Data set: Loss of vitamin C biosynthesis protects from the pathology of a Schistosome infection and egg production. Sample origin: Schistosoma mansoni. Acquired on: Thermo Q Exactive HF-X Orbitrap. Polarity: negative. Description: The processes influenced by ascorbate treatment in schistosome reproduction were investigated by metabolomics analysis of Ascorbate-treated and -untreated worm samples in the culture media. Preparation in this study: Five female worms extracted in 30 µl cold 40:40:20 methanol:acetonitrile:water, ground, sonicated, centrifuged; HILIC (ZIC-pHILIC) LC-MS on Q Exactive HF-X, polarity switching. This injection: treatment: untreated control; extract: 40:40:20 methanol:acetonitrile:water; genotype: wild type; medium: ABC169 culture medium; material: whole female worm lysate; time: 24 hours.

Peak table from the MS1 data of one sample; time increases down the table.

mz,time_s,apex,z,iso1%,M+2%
157.006,198,1.6e5,-,-,-
508.341,198,1.4e5,-,-,-
818.592,198,1.2e5,-,-,-
126.019,198,1.2e5,-,-,-
585.341,199,2.8e6,1,33,8
178.072,199,6.0e5,-,-,-
116.072,199,5.6e5,-,-,-
585.305,199,5.5e5,1,29,-
176.984,199,4.5e5,-,-,-
621.303,199,3.8e5,-,-,-
599.590,199,2.9e5,-,-,-
183.033,199,2.2e5,-,-,-
128.933,199,2.1e5,-,-,-
223.028,199,1.8e5,-,-,-
975.358,199,1.7e5,-,-,-
136.974,199,1.6e5,-,-,-
480.273,199,1.6e5,-,-,-
89.026,199,1.5e5,-,-,-
308.187,199,1.4e5,-,-,-
217.017,199,1.3e5,-,-,-
154.015,199,1.0e5,-,-,-
115.921,200,1.8e6,-,-,-
583.325,200,8.0e5,1,27,-
83.050,200,6.3e5,-,-,-
212.060,200,4.2e5,-,-,-
236.093,200,3.9e5,-,-,-
178.880,200,2.3e5,-,-,-
599.051,200,2.1e5,-,-,-
315.049,200,1.7e5,-,-,-
259.076,200,1.5e5,-,-,-
343.213,200,1.2e5,-,-,-
571.289,201,2.7e6,1,25,7
681.323,201,3.2e5,1,53,-
192.958,201,1.8e5,-,-,-
156.998,201,1.7e5,-,-,-
448.307,201,1.4e5,-,-,-
194.940,201,1.4e5,-,-,-
340.188,201,1.2e5,-,-,-
657.278,201,9.9e4,-,-,-
524.299,202,7.5e5,1,28,-
93.035,202,2.2e5,-,-,-
239.140,202,1.4e5,-,-,-
135.048,202,1.2e5,-,-,-
248.058,202,1.1e5,-,-,-
557.310,204,1.8e6,1,24,-
146.908,204,1.2e6,-,-,-
148.906,204,4.8e5,-,-,-
186.056,204,4.0e5,-,-,-
152.048,204,2.0e5,-,-,-
127.003,204,1.9e5,-,-,-
179.071,204,1.2e5,-,-,-
371.059,205,5.6e5,-,-,-
121.005,205,2.7e5,-,-,-
263.044,205,1.8e5,-,-,-
160.868,205,1.7e5,-,-,-
180.879,206,1.2e5,-,-,-
143.071,207,1.2e6,-,-,-
695.312,208,1.4e5,-,-,-
148.906,209,5.1e5,-,-,-
126.953,209,3.4e5,-,-,-
127.003,209,1.7e5,-,-,-
218.986,209,1.3e5,-,-,-
300.182,209,1.3e5,-,-,-
169.834,209,1.2e5,-,-,-
92.928,212,1.1e5,-,-,-
162.866,212,1.0e5,-,-,-
121.005,213,1.8e5,-,-,-
126.017,214,7.6e5,-,-,-
413.338,214,1.4e5,-,-,-
156.991,215,2.1e6,-,-,-
224.166,215,5.4e5,1,16,-
127.003,215,1.6e5,-,-,-
255.225,215,1.5e5,-,-,-
121.027,215,1.1e5,-,-,-
114.936,216,1.4e6,-,-,-
615.315,217,2.7e5,1,30,-
399.323,217,1.4e5,-,-,-
327.135,217,1.4e5,-,-,-
170.833,217,1.0e5,-,-,-
255.226,220,1.9e5,-,-,-
192.067,222,6.5e5,-,-,-
220.065,222,1.6e5,-,-,-
105.017,222,1.3e5,-,-,-
85.044,225,1.0e5,-,-,-
152.048,226,1.5e5,-,-,-
180.067,228,3.0e5,-,-,-
200.039,228,1.7e5,-,-,-
194.046,228,1.6e5,-,-,-
275.104,228,1.6e5,-,-,-
255.241,228,1.2e5,-,-,-
241.119,229,2.2e6,-,-,-
197.130,229,1.9e5,-,-,-
293.151,230,1.1e5,-,-,-
286.177,230,1.0e5,-,-,-
80.965,231,3.6e5,-,-,-
121.031,232,8.2e5,-,-,-
242.123,232,3.6e5,-,-,-
324.193,232,1.5e5,-,-,-
118.992,232,1.2e5,-,-,-
249.063,233,1.5e5,-,-,-
